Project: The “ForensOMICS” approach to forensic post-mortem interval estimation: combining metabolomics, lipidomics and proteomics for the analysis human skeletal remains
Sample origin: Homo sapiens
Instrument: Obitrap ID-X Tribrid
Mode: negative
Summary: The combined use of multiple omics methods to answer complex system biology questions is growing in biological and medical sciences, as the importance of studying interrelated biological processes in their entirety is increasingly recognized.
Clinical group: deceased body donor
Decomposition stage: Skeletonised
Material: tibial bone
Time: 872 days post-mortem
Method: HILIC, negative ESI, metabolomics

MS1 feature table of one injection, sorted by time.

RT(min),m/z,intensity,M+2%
1.91,461.157,2.4e5,-
1.91,666.308,2.1e5,-
1.91,395.242,1.4e5,-
1.91,409.144,1.1e5,-
1.91,560.076,9.7e4,-
1.91,692.300,8.0e4,-
1.91,703.404,7.6e4,-
1.91,441.250,7.6e4,-
1.91,369.133,7.2e4,-
1.91,1114.659,6.6e4,-
1.91,613.106,6.3e4,-
1.91,860.511,5.9e4,-
1.91,1106.711,5.5e4,-
1.91,689.392,5.4e4,-
1.91,446.100,5.3e4,-
1.91,697.412,5.0e4,-
1.91,562.074,4.9e4,-
1.91,357.169,4.6e4,-
1.92,715.401,2.0e5,-
1.92,726.285,2.0e5,37
1.92,447.062,1.6e5,23
1.92,1064.668,1.2e5,34
1.92,1076.700,1.1e5,88
1.92,545.245,1.1e5,75
1.92,597.132,1.1e5,-
1.92,818.457,1.1e5,-
1.92,771.542,1.0e5,-
1.92,477.131,9.3e4,-
1.92,665.119,7.9e4,-
1.92,527.268,7.7e4,-
1.92,624.319,7.4e4,-
1.92,706.404,7.1e4,-
1.92,713.468,6.8e4,-
1.92,961.639,6.6e4,-
1.92,780.484,6.3e4,-
1.92,432.180,5.8e4,-
1.92,681.093,5.5e4,-
1.92,361.164,5.3e4,-
1.92,716.952,5.3e4,-
1.92,352.223,4.9e4,-
